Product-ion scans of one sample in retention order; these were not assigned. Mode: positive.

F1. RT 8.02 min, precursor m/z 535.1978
strong (>30%): 177.0555
medium (5-30%): 339.1047 178.0587 321.1031 195.0623

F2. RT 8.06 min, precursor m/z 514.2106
strong (>30%): 167.0704 149.0612
medium (5-30%): 168.0734 164.0393 163.0385 93.0684 233.1546

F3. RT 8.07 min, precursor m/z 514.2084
strong (>30%): 167.0712
medium (5-30%): 149.0589 168.0764 121.0647 163.0401 251.1626
weak (<5%): 329.1282

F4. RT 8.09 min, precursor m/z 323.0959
strong (>30%): 177.0553 145.0299
medium (5-30%): 163.0371 149.0578 178.0566 83.0469 221.1265
weak (<5%): 121.1092 109.0553 227.1784

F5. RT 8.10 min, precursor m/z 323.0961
strong (>30%): 177.0556 145.0288
medium (5-30%): 178.0598 163.0432 117.0323 146.0326 83.0484 89.0472

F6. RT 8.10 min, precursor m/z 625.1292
strong (>30%): 301.0687 287.0547 177.0598
medium (5-30%): 163.0391 302.0748 339.1095 178.0527 288.0609 195.0518 307.0843

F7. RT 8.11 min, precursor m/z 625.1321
strong (>30%): 287.0565 177.0564 301.0729 163.0387
medium (5-30%): 302.0793 288.0872 339.1053 227.1790 178.0658 321.1009

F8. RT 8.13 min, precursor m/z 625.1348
strong (>30%): 287.0543 177.0546 301.0690
medium (5-30%): 288.0607 163.0402 302.0698 321.0958 178.0566 339.1048

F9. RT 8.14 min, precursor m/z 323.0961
strong (>30%): 177.0550 145.0277
medium (5-30%): 178.0582 117.0335 146.0303 149.0604
weak (<5%): 163.0418

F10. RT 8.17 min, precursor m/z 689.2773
strong (>30%): 177.0542
medium (5-30%): 339.1104 333.1832 169.1180 351.1891 178.0568 510.2422 277.1787 195.0526 315.1948

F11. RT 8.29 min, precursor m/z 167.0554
strong (>30%): 77.0380 91.0542 93.0709
medium (5-30%): 81.0333 105.0493 79.0530 121.0682 131.0507 92.0586 78.0429

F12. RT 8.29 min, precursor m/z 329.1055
strong (>30%): 121.0638 167.0688 149.0605 93.0717
medium (5-30%): 168.0753 85.0276 69.0330 150.0656 122.0651 91.0577

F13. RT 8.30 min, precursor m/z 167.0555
strong (>30%): 77.0382 91.0547 93.0696
medium (5-30%): 81.0320 95.0481 105.0453 103.0534 92.0594 79.0552 121.0658

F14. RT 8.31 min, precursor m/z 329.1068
strong (>30%): 167.0694 121.0646 149.0595 93.0706
medium (5-30%): 85.0280 91.0534 150.0634 122.0687 168.0735 69.0335

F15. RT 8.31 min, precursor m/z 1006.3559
strong (>30%): 329.1239 167.0703
medium (5-30%): 330.1249 512.2142 168.0731 513.2175
weak (<5%): 297.1136 495.1897

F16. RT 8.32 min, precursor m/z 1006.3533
strong (>30%): 329.1230 167.0701
medium (5-30%): 330.1288 512.2169 495.1886 297.1112
weak (<5%): 168.0755 149.0591

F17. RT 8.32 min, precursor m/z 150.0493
strong (>30%): 77.0380 91.0546
medium (5-30%): 131.0496 93.0713 121.0648 78.0449 134.0362 103.0556 105.0432 95.0492

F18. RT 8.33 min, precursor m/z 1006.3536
strong (>30%): 329.1232 167.0700
medium (5-30%): 330.1274 512.2151 297.1121 495.1864
weak (<5%): 149.0605 168.0752

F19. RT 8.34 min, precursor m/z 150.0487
strong (>30%): 77.0386 91.0545
medium (5-30%): 131.0500 121.0647 93.0701 103.0542 78.0437 134.0362 105.0448 81.0339

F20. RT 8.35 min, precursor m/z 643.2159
strong (>30%): 149.0602 167.0697
medium (5-30%): 150.0632 311.1123 168.0748 121.0635

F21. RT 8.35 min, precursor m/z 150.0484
strong (>30%): 77.0383 91.0550
medium (5-30%): 131.0486 93.0696 121.0643 78.0442 103.0545 105.0443 81.0328 134.0353

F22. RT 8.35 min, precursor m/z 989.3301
strong (>30%): 167.0708 329.1232
medium (5-30%): 149.0594 330.1274 168.0734 297.1142
weak (<5%): 491.1766

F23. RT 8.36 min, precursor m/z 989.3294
strong (>30%): 167.0701 329.1240
medium (5-30%): 149.0598 330.1280 297.1127 168.0736
weak (<5%): 311.1128 491.1718

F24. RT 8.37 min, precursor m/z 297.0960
strong (>30%): 131.0491
medium (5-30%): 149.0592 103.0549 121.0652 132.0520

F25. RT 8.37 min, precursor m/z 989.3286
strong (>30%): 167.0706 329.1237
medium (5-30%): 149.0602 330.1278 168.0743 297.1137 491.1758
weak (<5%): 311.1120

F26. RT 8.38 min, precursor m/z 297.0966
strong (>30%): 131.0494
medium (5-30%): 149.0603 121.0648 103.0546 132.0538

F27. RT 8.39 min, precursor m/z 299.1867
strong (>30%): 131.0486 132.0519
medium (5-30%): 149.0586 121.0649 103.0539 225.1254 239.1411 281.1901 122.0678 197.0921

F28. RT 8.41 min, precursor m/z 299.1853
strong (>30%): 131.0495 132.0511
medium (5-30%): 149.0567 121.0642 103.0538 239.1413 225.1285 281.1885 150.0629 77.0355

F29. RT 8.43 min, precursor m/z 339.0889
strong (>30%): 177.0544 145.0274
medium (5-30%): 81.0322 85.0287 178.0633
weak (<5%): 109.0278 146.0316

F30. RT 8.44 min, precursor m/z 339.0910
strong (>30%): 177.0558
medium (5-30%): 145.0278 178.0589 81.0318 69.0352 85.0309 109.0284 321.1068
weak (<5%): 175.1486 99.0488

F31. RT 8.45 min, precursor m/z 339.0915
strong (>30%): 177.0562 145.0290
medium (5-30%): 81.0348 178.0635 109.0260 85.0279 73.0352 149.0942 172.1276 146.0272

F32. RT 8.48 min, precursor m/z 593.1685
strong (>30%): 299.0927
medium (5-30%): 177.0549 300.0937 339.1047 178.0613

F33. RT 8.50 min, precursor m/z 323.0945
strong (>30%): 177.0549
medium (5-30%): 145.0289 178.0568

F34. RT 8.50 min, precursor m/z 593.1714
strong (>30%): 299.0940
medium (5-30%): 177.0600 300.0954 339.1110 162.1010 291.0724 178.0558 181.0589 148.0457 174.1540

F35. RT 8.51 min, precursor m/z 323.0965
strong (>30%): 177.0546
medium (5-30%): 145.0287 178.0571

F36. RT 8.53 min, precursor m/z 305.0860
strong (>30%): 177.0551 145.0286
medium (5-30%): 178.0601 146.0322 93.0670 83.0472 89.0444 149.0594 133.1221 133.0992

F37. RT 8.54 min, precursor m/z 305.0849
strong (>30%): 177.0556 145.0274
medium (5-30%): 178.0641 146.0330 83.0508 117.0536 67.0554 117.0342 86.0295 137.0634

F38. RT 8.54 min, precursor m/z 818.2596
strong (>30%): 323.1130 305.1003
medium (5-30%): 324.1190 306.0984

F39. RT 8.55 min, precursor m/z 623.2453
strong (>30%): 97.0283 207.1385
medium (5-30%): 237.0776 219.0646 208.1413 149.0962 98.0297 113.0613 238.0857 163.1100

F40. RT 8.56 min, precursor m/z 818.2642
strong (>30%): 323.1158 305.1010
medium (5-30%): 324.1131 306.1077 177.0575
weak (<5%): 177.1076 325.1425

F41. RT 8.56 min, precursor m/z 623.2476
strong (>30%): 97.0281 207.1354 237.0738
medium (5-30%): 219.0661 208.1459 135.1147 149.0947 189.1224 161.1352 225.1495

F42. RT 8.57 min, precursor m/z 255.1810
strong (>30%): 159.1162 85.0636 201.1646 161.1343 105.0698
medium (5-30%): 175.1459 219.1752 160.1197 107.0864 119.0863

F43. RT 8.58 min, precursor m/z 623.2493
strong (>30%): 97.0279 207.1379
medium (5-30%): 208.1423 237.0780 219.0670 225.1481 189.1231 98.0316 149.0948 123.0807

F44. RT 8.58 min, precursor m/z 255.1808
strong (>30%): 159.1165 85.0641 201.1615 161.1303
medium (5-30%): 119.0832 105.0691 135.1175 107.0827 177.1674 175.1478

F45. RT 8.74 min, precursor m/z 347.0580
strong (>30%): 332.0536 314.0415 331.0427 289.0372
medium (5-30%): 297.0443 333.0645 315.0467 310.1432 317.0352 298.0568

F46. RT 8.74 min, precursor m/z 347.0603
strong (>30%): 331.0468 332.0537 314.0410
medium (5-30%): 333.0645 289.0414 317.0277 315.0565 269.0431 286.0512 312.1458

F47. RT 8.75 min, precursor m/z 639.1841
strong (>30%): 207.0647
medium (5-30%): 369.1159 208.0692 131.0472 253.0805 351.1094

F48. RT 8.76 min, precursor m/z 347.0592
strong (>30%): 332.0520 331.0437 314.0398 289.0329
medium (5-30%): 317.0274 297.0386 333.0557 315.0569 286.0499 302.0450

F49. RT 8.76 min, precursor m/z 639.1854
strong (>30%): 207.0658
medium (5-30%): 369.1187 208.0686 301.0694 131.0500 370.1144
weak (<5%): 177.0546 253.0930

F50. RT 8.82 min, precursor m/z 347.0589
strong (>30%): 332.0523 314.0402 331.0437 317.0257 289.0329 297.0399
medium (5-30%): 315.0490 333.0544 286.0434 334.0652

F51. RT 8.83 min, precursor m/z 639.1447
strong (>30%): 301.0712 177.0553
medium (5-30%): 302.0732 339.1141 207.0656 178.0595
weak (<5%): 303.0695

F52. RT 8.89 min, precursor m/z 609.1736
strong (>30%): 177.0554
medium (5-30%): 339.1040 178.0562 131.0477 253.0832 321.0916
weak (<5%): 105.0337

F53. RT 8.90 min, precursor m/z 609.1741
strong (>30%): 177.0549
medium (5-30%): 131.0484 339.1055 178.0576 321.0952 253.0845

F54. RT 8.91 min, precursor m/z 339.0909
strong (>30%): 177.0545 145.0273
medium (5-30%): 178.0579 81.0318 85.0248 117.0336 109.0334 175.0752 146.0303 247.0013

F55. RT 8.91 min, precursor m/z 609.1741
strong (>30%): 177.0547
medium (5-30%): 339.1064 131.0482 178.0580 321.0962
weak (<5%): 253.0852

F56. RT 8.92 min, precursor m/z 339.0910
strong (>30%): 177.0560 145.0279
medium (5-30%): 178.0580 109.0263 81.0323 69.0323 195.0682 145.1115 85.0332 117.0392

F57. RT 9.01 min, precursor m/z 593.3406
strong (>30%): 297.1835 537.2989
medium (5-30%): 298.1917 538.3065 299.1815 539.3100 177.0569 295.1750
weak (<5%): 145.0210 243.1380

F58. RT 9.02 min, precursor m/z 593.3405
strong (>30%): 297.1854
medium (5-30%): 298.1857 537.2975 177.0518 538.2983 298.2601
weak (<5%): 281.1715

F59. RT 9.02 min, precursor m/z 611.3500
strong (>30%): 177.0562
medium (5-30%): 178.0577 297.1896 594.3696 593.3779 131.0548 339.1025 179.0568 537.2900 321.0977

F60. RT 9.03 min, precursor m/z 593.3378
strong (>30%): 297.1849
medium (5-30%): 298.1866 537.3017 177.0544 538.3040 539.3082
weak (<5%): 309.1768 430.3018 571.1221

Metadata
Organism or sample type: Eremophila falcata
MS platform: micrOTOF-Q II
Preparation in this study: Leaf material extracted (weight normalised), 50% acetonitrile extract, LC-MS/MS on micrOTOF-Q II, used for feature-based molecular networking.
Study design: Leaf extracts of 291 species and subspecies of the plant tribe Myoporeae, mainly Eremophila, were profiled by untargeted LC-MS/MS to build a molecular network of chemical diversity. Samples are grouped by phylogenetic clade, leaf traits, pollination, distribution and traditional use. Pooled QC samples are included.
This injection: phylogenetic clade: h; setting: eremean; material: leaf extract
Title: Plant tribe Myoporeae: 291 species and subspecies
